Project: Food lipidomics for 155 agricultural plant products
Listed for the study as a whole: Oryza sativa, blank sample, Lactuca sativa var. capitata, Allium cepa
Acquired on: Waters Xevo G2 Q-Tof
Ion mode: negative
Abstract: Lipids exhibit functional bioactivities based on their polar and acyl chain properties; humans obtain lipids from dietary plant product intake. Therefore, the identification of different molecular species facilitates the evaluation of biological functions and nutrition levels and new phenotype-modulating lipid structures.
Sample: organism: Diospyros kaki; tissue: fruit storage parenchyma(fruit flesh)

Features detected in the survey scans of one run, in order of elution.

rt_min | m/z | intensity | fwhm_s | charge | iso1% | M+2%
2.23 | 144.921 | 3.4e2 | 2 | - | - | -
2.23 | 303.940 | 1.3e2 | 3 | - | - | -
2.24 | 148.055 | 2.3e2 | 1 | - | - | -
2.24 | 725.365 | 1.7e2 | 4 | - | - | -
2.24 | 262.000 | 1.0e2 | 3 | - | - | -
2.24 | 305.942 | 3.6e2 | 3 | - | - | -
2.24 | 320.719 | 2.3e2 | 2 | - | - | -
2.24 | 146.966 | 1.6e2 | 7 | - | - | -
2.24 | 106.039 | 1.5e2 | 3 | - | - | -
2.24 | 187.859 | 1.5e2 | 2 | - | - | -
2.25 | 115.002 | 2.0e2 | 1 | - | - | -
2.25 | 255.824 | 3.8e2 | 5 | - | - | -
2.25 | 200.859 | 1.8e2 | 3 | - | - | -
2.26 | 118.923 | 1.8e2 | 2 | - | - | -
2.26 | 574.254 | 1.7e2 | 4 | - | - | -
2.26 | 210.949 | 1.3e2 | 1 | - | - | -
2.27 | 523.347 | 2.5e2 | 2 | - | - | -
2.27 | 617.202 | 2.4e2 | 3 | - | - | -
2.28 | 618.188 | 4.5e2 | 3 | - | - | -
2.28 | 142.882 | 2.7e2 | 7 | - | - | -
2.28 | 144.925 | 1.9e2 | 4 | - | - | -
2.28 | 574.265 | 1.6e2 | 3 | - | - | -
2.28 | 1036.583 | 1.4e2 | 2 | - | - | -
2.29 | 600.335 | 2.0e2 | 2 | - | - | -
2.29 | 136.053 | 1.7e2 | 4 | - | - | -
2.30 | 457.358 | 3.7e2 | 2 | - | - | -
2.30 | 133.014 | 2.8e2 | 2 | - | - | -
2.30 | 137.010 | 1.3e2 | 4 | - | - | -
2.30 | 243.899 | 1.2e2 | 3 | - | - | -
2.31 | 199.808 | 3.4e2 | 7 | - | - | -
2.31 | 144.880 | 2.6e2 | 3 | - | - | -
2.31 | 130.042 | 1.5e2 | 2 | - | - | -
2.31 | 322.717 | 3.0e2 | 3 | - | - | -
2.31 | 286.761 | 9.7e1 | 2 | - | - | -
2.32 | 259.814 | 2.7e2 | 1 | - | - | -
2.33 | 199.804 | 3.7e2 | 3 | - | - | -
2.33 | 320.714 | 3.4e2 | 1 | - | - | -
2.33 | 261.894 | 2.7e2 | 2 | - | - | -
2.33 | 199.849 | 1.6e2 | 2 | - | - | -
2.33 | 662.328 | 1.5e2 | 3 | - | - | -
2.34 | 144.925 | 2.4e2 | 2 | - | - | -
2.34 | 611.374 | 2.4e2 | 3 | - | - | -
2.34 | 160.843 | 1.7e2 | 4 | - | - | -
2.34 | 303.934 | 1.2e2 | 2 | - | - | -
2.35 | 257.823 | 3.2e2 | 5 | - | - | -
2.35 | 200.860 | 2.8e2 | 1 | - | - | -
2.35 | 223.840 | 2.7e2 | 2 | - | - | -
2.36 | 456.366 | 2.3e2 | 2 | - | - | -
2.36 | 118.923 | 2.1e2 | 3 | - | - | -
2.36 | 101.934 | 1.1e2 | 2 | - | - | -
2.37 | 227.797 | 1.4e2 | 2 | - | - | -
2.37 | 662.340 | 1.7e2 | 3 | - | - | -
2.38 | 106.039 | 1.6e2 | 1 | - | - | -
2.39 | 223.832 | 2.4e2 | 2 | - | - | -
2.39 | 123.057 | 2.1e2 | 3 | - | - | -
2.40 | 134.896 | 1.5e2 | 2 | - | - | -
2.40 | 118.926 | 1.6e2 | 3 | - | - | -
2.40 | 299.200 | 1.4e2 | 1 | - | - | -
2.40 | 320.720 | 3.5e2 | 4 | - | - | -
2.41 | 227.795 | 1.1e2 | 2 | - | - | -
2.42 | 141.018 | 1.0e2 | 2 | - | - | -
2.42 | 109.038 | 3.2e2 | 2 | - | - | -
2.42 | 169.870 | 1.2e2 | 2 | - | - | -
2.42 | 199.806 | 2.8e2 | 3 | - | - | -
2.42 | 146.960 | 2.3e2 | 1 | - | - | -
2.43 | 320.716 | 3.7e2 | 2 | - | - | -
2.43 | 159.976 | 1.5e2 | 2 | - | - | -
2.43 | 182.835 | 1.5e2 | 2 | - | - | -
2.43 | 183.852 | 9.5e1 | 2 | - | - | -
2.44 | 144.923 | 4.0e2 | 1 | - | - | -
2.45 | 199.801 | 4.7e2 | 2 | - | - | -
2.45 | 299.869 | 2.2e2 | 3 | - | - | -
2.45 | 101.931 | 2.0e2 | 1 | - | - | -
2.45 | 133.014 | 2.0e2 | 2 | - | - | -
2.45 | 134.891 | 1.2e2 | 3 | - | - | -
2.45 | 160.841 | 2.0e2 | 1 | - | - | -
2.45 | 134.038 | 1.4e2 | 2 | - | - | -
2.46 | 322.711 | 4.2e2 | 3 | - | - | -
2.46 | 118.926 | 1.2e2 | 4 | - | - | -
2.47 | 136.052 | 2.5e2 | 3 | - | - | -
2.48 | 320.721 | 3.1e2 | 2 | - | - | -
2.48 | 101.937 | 2.4e2 | 2 | - | - | -
2.48 | 130.041 | 2.0e2 | 3 | - | - | -
2.48 | 220.842 | 1.1e2 | 2 | - | - | -
2.50 | 106.040 | 2.3e2 | 3 | - | - | -
2.50 | 255.823 | 3.4e2 | 4 | - | - | -
2.50 | 197.807 | 4.5e2 | 4 | - | - | -
2.50 | 162.842 | 2.2e2 | 3 | - | - | -
2.51 | 322.713 | 4.3e2 | 1 | - | - | -
2.51 | 133.015 | 2.0e2 | 2 | - | - | -
2.51 | 257.819 | 3.0e2 | 3 | - | - | -
2.53 | 101.932 | 1.9e2 | 2 | - | - | -
2.54 | 200.856 | 2.7e2 | 3 | - | - | -
2.54 | 610.388 | 2.0e2 | 3 | - | - | -
2.54 | 257.814 | 3.0e2 | 2 | - | - | -
2.55 | 223.838 | 1.6e2 | 2 | - | - | -
2.55 | 320.722 | 3.5e2 | 2 | - | - | -
2.56 | 116.929 | 2.4e2 | 1 | - | - | -
2.56 | 134.894 | 2.2e2 | 2 | - | - | -
2.56 | 121.039 | 2.1e2 | 2 | - | - | -
